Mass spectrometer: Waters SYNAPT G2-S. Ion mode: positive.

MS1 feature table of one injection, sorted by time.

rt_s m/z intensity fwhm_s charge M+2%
493 556.405 7.7e3 8 1 5
493 495.353 5.5e3 5 - -
493 539.379 4.7e3 6 1 -
493 533.308 4.3e3 4 1 -
493 577.335 3.2e3 5 1 9
493 583.405 2.8e3 7 1 4
493 512.378 2.5e3 9 1 -
493 605.387 2.2e3 6 1 -
493 621.361 2.1e3 6 1 -
493 400.342 1.7e3 5 1 -
494 561.360 5.7e3 5 1 -
494 372.347 4.7e3 3 1 -
495 962.412 6.6e2 5 - -
495 328.320 5.4e2 3 - -
495 978.384 4.0e2 4 - -
496 301.141 5.6e3 4 - -
496 304.300 1.7e3 4 - -
496 428.372 7.4e2 4 1 -
498 336.228 3.9e2 7 - -
499 320.256 1.0e3 5 - -
500 504.343 2.0e3 5 - -
500 416.373 1.9e3 5 1 -
500 445.266 6.5e2 7 - -
500 556.440 4.6e2 10 - -
502 378.261 7.2e2 6 - -
503 358.368 2.1e3 5 - -
503 240.269 8.1e2 5 1 -
503 324.327 5.0e2 4 - -
504 702.499 9.2e2 3 - -
504 369.384 8.8e2 3 - -
505 614.446 2.3e3 3 1 -
505 658.473 1.1e3 5 - -
505 812.440 6.5e2 17 1 -
506 582.376 5.2e3 3 - -
507 227.201 6.5e3 4 1 -
507 482.366 1.8e3 7 - -
507 355.245 1.7e3 3 - -
507 399.271 9.0e2 5 - -
508 508.375 3.9e3 3 - -
508 597.082 3.5e3 3 - -
508 613.057 2.3e3 3 - -
508 283.225 2.2e3 3 - -
508 575.100 2.0e3 3 - -
508 592.128 1.6e3 3 - -
509 230.250 6.6e2 18 - -
509 327.251 6.1e2 6 - -
509 722.508 5.3e2 4 - -
509 416.373 4.4e2 7 - -
509 686.470 3.8e2 4 - -
510 268.300 2.2e3 4 - -
510 634.452 1.5e3 4 1 -
510 678.480 1.0e3 5 1 -
511 546.400 2.7e3 4 1 -
511 590.426 2.6e3 4 1 -
511 313.214 1.8e3 4 1 -
511 291.230 6.8e2 4 - -
511 598.415 4.2e2 3 - -
512 311.295 2.5e3 4 - -
512 331.224 2.4e3 4 1 -
512 502.374 2.0e3 4 1 -
512 458.346 1.3e3 3 - -
512 375.250 1.3e3 6 - -
512 397.294 8.7e2 6 - -
512 227.127 5.2e2 7 - -
513 441.321 8.3e2 6 - -
513 391.224 6.9e2 4 - -
513 314.341 4.6e2 5 - -
513 812.450 4.5e2 8 - -
514 566.381 5.9e3 4 1 6
514 369.347 1.1e3 6 - -
514 375.252 5.5e2 6 - -
515 350.266 1.6e3 7 - -
515 428.372 1.1e3 6 1 -
515 526.388 4.1e2 3 - -
516 312.362 6.3e3 5 1 -
516 400.378 3.2e3 5 - -
516 309.204 1.0e3 5 - -
518 363.250 1.3e3 7 - -
518 379.224 8.8e2 6 - -
518 282.280 8.5e2 9 - -
518 551.343 4.2e2 7 - -
519 792.580 8.6e2 14 1 -
519 592.396 8.1e2 4 - -
519 366.241 7.4e2 8 - -
519 350.259 4.4e2 8 - -
519 315.230 4.4e2 11 - -
520 570.453 7.9e2 6 - -
520 594.412 4.3e2 3 - -
521 297.239 2.6e3 5 1 -
521 776.569 1.5e3 6 - -
521 383.361 7.6e2 5 - -
521 550.339 4.7e2 9 - -
522 688.518 2.3e3 3 - -
522 444.404 7.9e2 4 - -
522 228.232 7.6e2 4 - -
522 556.409 5.7e2 9 - -
522 571.460 5.7e2 8 - -
522 702.538 4.7e2 9 - -
523 644.494 3.6e3 3 1 -
523 227.203 8.3e2 4 - -
523 305.244 5.3e2 14 - -
524 600.468 7.5e3 4 - -
525 672.523 1.3e3 5 1 -
525 737.262 8.6e2 6 - -
525 547.356 8.5e2 8 - -
525 662.444 3.7e2 5 1 -
526 297.240 6.8e3 3 - -
526 451.362 4.3e3 4 - -
526 133.086 1.0e3 5 - -
527 407.336 6.7e3 4 1 -
527 341.266 4.7e3 4 - -
527 424.363 3.3e3 4 - -
527 357.240 2.2e3 4 - -
527 151.097 2.2e3 4 - -
527 195.123 1.2e3 4 - -
527 177.113 7.1e2 9 - -
527 908.708 4.3e2 8 - -
527 357.209 4.3e2 14 - -
527 239.148 4.3e2 5 - -
527 574.394 4.1e2 4 - -
529 388.393 7.1e3 4 1 -
529 599.631 8.8e2 14 - -
529 374.302 7.1e2 4 - -
530 336.251 1.6e3 3 - -
530 570.458 1.5e3 17 1 -
530 486.342 7.4e2 4 - -
530 812.449 4.3e2 14 - -
530 621.359 3.8e2 26 - -
531 438.378 1.0e3 13 - -
531 732.503 4.6e2 15 - -
531 886.613 4.4e2 9 - -
532 842.577 8.3e2 7 1 -
532 443.220 7.0e2 5 - -
532 952.718 3.7e2 9 - -
532 240.231 3.6e2 11 - -
534 598.627 1.4e3 20 - -
534 754.528 8.1e2 4 1 -
534 710.503 7.9e2 7 1 -
534 335.124 6.2e2 20 - -
534 377.264 5.6e2 9 - -
534 798.561 4.9e2 5 1 -
534 591.219 4.9e2 7 - -
535 397.379 1.7e3 6 1 -
535 731.568 6.1e2 5 - -
536 311.255 6.2e3 6 1 -
536 327.229 8.9e2 8 - -
536 133.065 7.5e2 6 - -
536 724.517 6.2e2 8 - -
536 812.567 3.8e2 10 - -
536 636.458 3.7e2 12 - -
537 340.394 1.7e3 4 1 -
537 790.585 1.0e3 4 1 -
537 818.591 5.3e2 5 - -
537 768.544 5.2e2 11 1 -
537 834.611 4.5e2 7 - -
537 512.378 4.3e2 40 - -
537 812.582 3.7e2 4 - -
538 746.560 1.6e3 6 1 -
538 680.493 9.1e2 9 1 -
538 636.470 6.9e2 6 1 -
538 549.406 5.4e2 11 - -
538 638.389 4.7e2 12 1 -
538 597.398 4.0e2 5 - -
539 702.536 2.3e3 5 1 -
539 577.334 4.6e2 16 - -
540 614.482 3.2e3 3 1 -
540 658.509 2.8e3 4 1 -
540 427.245 1.4e3 7 - -
540 443.218 1.0e3 5 - -
540 578.433 4.0e2 5 - -
540 355.261 3.6e2 7 - -
541 570.457 5.3e3 4 1 -
541 256.263 2.8e3 6 - -
541 882.689 4.1e2 11 - -
541 823.318 3.9e2 9 - -
542 526.431 7.9e3 4 1 -
542 411.394 8.1e2 5 - -
542 187.145 3.7e2 16 - -
542 391.282 3.6e2 9 - -
543 377.326 8.4e3 4 1 -
543 421.352 8.4e3 4 1 -
543 482.405 5.6e3 3 1 -
543 438.378 5.4e3 6 1 -
543 311.255 3.6e3 4 - -
543 896.463 2.9e3 5 1 -
543 901.416 2.8e3 3 - -
543 917.393 2.5e3 3 - -
543 355.282 2.4e3 4 1 -
543 333.300 1.9e3 5 - -
543 465.378 1.7e3 3 - -
543 171.138 1.7e3 7 - -
543 399.307 1.4e3 6 - -
543 151.096 1.2e3 4 - -
543 371.255 1.2e3 4 - -
543 441.263 9.8e2 6 - -
543 133.085 9.4e2 6 - -
543 195.123 8.8e2 4 - -
543 327.100 7.8e2 9 - -
543 838.657 6.5e2 6 - -
543 443.329 6.1e2 8 - -
